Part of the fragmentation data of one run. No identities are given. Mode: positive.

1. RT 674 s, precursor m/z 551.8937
(177.111 100%) (144.076 93%) (133.086 83%) (377.214 57%) (166.090 53%)
(525.289 39%) (188.101 38%) (421.241 32%) (333.185 30%) (378.218 20%)
(419.224 18%) (420.225 18%) (463.250 18%) (334.191 15%) (221.138 15%)
(265.164 14%) (289.162 14%) (97.102 14%) (499.358 13%) (465.271 12%)

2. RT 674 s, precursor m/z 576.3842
(576.383 100%) (573.429 6%) (177.111 5%) (574.425 4%) (133.085 4%)
(377.213 3%) (525.293 3%) (144.076 3%) (166.089 3%) (289.159 3%)
(421.242 3%) (323.090 3%)

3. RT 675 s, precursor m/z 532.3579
(532.357 100%) (177.113 3%) (133.086 3%) (525.288 2%) (144.076 2%)
(377.214 2%) (166.090 2%) (188.104 1%) (333.186 1%) (221.136 1%)
(289.160 1%) (199.094 1%) (210.118 1%) (529.401 1%) (227.130 1%)
(437.237 1%) (419.223 1%) (421.239 1%) (481.261 1%) (514.460 1%)
(527.391 1%) (395.220 1%) (513.375 1%) (465.266 1%)

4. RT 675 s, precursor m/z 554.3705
(554.370 100%) (144.075 4%) (177.111 3%) (133.085 2%) (166.091 2%)
(552.396 2%) (377.210 2%) (421.242 2%) (431.268 2%) (333.188 1%)
(551.387 1%) (311.304 1%) (433.265 1%) (221.137 1%) (419.219 1%)

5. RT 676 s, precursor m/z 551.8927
(133.085 100%) (177.111 80%) (333.184 48%) (144.077 46%) (289.164 32%)
(311.291 29%) (377.214 28%) (525.291 28%) (124.079 26%) (166.087 25%)
(485.339 22%) (421.240 20%) (134.088 18%) (431.265 18%)

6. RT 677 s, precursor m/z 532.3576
(532.357 100%) (177.110 4%) (144.077 4%) (133.088 3%) (166.090 2%)
(525.290 2%) (377.216 2%) (481.261 2%) (375.202 2%) (421.240 1%)
(333.187 1%) (188.100 1%) (419.222 1%) (526.291 1%) (441.324 1%)
(437.236 1%) (334.183 1%) (142.935 1%)

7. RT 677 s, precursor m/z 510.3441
(510.345 100%) (133.085 4%) (177.111 3%) (144.077 2%) (166.090 2%)
(333.185 2%) (377.215 2%) (481.261 1%) (419.219 1%) (134.088 1%)
(221.136 1%) (375.200 1%) (188.102 1%) (199.094 1%) (167.089 1%)
(427.301 1%) (483.255 1%)

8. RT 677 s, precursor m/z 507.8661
(133.085 100%) (177.113 92%) (144.075 81%) (481.262 48%) (333.188 35%)
(166.090 30%) (221.137 30%) (421.241 26%) (437.235 21%) (377.214 18%)
(311.291 18%) (419.226 18%) (463.254 16%) (471.331 15%) (265.164 15%)
(188.101 14%) (485.346 14%) (375.193 14%)

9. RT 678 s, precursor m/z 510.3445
(510.344 100%) (133.085 3%) (144.075 3%) (177.111 2%) (377.213 2%)
(333.185 2%) (166.089 2%) (481.259 1%) (507.278 1%) (421.241 1%)
(188.101 1%) (437.229 1%) (221.140 1%)

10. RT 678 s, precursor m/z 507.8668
(177.110 100%) (133.086 75%) (144.074 59%) (333.187 51%) (481.262 37%)
(166.090 33%) (221.138 32%) (289.164 22%) (377.207 21%) (419.219 20%)
(421.235 19%) (331.172 19%) (188.098 18%) (499.356 18%) (199.093 17%)
(501.336 17%)

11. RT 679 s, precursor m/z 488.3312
(488.331 100%) (133.085 10%) (485.382 10%) (177.112 6%) (481.264 5%)
(144.076 5%) (166.089 5%) (333.185 5%)

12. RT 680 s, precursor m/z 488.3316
(488.331 100%) (481.264 6%) (144.075 5%) (133.089 4%) (437.239 3%)
(177.108 3%) (485.381 2%) (486.386 2%) (361.192 2%) (377.213 2%)

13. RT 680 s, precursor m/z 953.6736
(953.675 100%) (133.087 2%) (951.673 1%)

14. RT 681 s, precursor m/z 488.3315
(488.330 100%) (485.378 15%) (486.380 12%) (166.089 11%) (333.184 9%)
(481.260 9%) (188.100 7%) (133.086 6%)

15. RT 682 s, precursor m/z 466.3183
(466.317 100%) (437.235 6%)

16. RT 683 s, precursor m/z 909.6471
(909.648 100%) (133.084 2%)

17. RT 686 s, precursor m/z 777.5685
(777.569 100%) (775.550 2%)

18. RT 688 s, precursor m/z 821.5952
(821.594 100%) (819.571 2%)

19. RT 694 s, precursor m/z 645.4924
(645.492 100%) (643.473 1%)

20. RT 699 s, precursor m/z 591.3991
(591.398 100%) (171.137 10%) (555.424 6%) (589.439 6%) (556.423 3%)
(153.048 2%)

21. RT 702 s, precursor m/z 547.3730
(547.373 100%) (511.396 5%) (545.417 2%) (512.397 1%) (153.048 1%)

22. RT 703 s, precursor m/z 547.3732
(547.372 100%) (511.396 6%) (545.414 6%) (171.135 6%) (512.400 4%)
(459.317 1%)

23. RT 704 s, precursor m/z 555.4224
(555.422 100%) (553.390 2%)

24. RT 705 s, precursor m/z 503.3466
(503.347 100%) (467.368 6%) (501.388 1%) (468.372 1%) (153.049 1%)

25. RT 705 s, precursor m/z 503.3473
(503.347 100%) (467.370 6%) (468.371 1%) (501.386 1%)

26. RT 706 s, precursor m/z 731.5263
(731.525 100%) (729.514 6%) (309.279 3%) (341.334 3%) (592.493 3%)

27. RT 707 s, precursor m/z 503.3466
(503.346 100%) (467.370 7%) (501.390 6%) (468.368 4%)

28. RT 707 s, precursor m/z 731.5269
(731.526 100%) (729.502 6%) (339.325 4%) (309.278 3%) (592.490 3%)

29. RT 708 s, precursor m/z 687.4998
(687.501 100%) (685.471 5%) (513.353 2%) (340.327 2%)

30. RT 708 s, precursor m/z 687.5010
(687.501 100%) (685.471 7%) (405.223 2%) (339.324 2%) (514.357 2%)

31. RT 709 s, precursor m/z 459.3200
(459.321 100%) (423.343 5%) (424.348 2%)

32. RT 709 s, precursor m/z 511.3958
(511.396 100%)

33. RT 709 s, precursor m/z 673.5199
(673.521 100%) (671.478 5%)

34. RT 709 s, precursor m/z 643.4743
(643.475 100%) (640.441 4%) (311.290 3%) (641.455 3%) (640.943 3%)
(283.264 3%) (312.298 1%) (331.171 1%)

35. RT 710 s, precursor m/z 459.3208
(459.321 100%) (423.346 3%) (424.342 1%)

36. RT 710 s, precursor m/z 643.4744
(643.475 100%) (641.452 8%) (640.449 7%) (640.942 6%) (283.261 4%)
(311.292 3%) (341.327 2%)

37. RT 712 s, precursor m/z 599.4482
(599.447 100%) (597.439 5%) (343.222 4%) (283.259 2%)

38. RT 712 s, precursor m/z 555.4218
(555.423 100%) (554.391 3%)

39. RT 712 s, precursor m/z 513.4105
(511.396 100%) (513.409 64%)

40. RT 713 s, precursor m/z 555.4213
(555.422 100%) (553.395 6%) (250.252 6%) (537.538 5%)

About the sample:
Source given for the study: Homo sapiens
MS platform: maXis
Material: child mattress dust
Health: no asthma
Data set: Mattress Dust
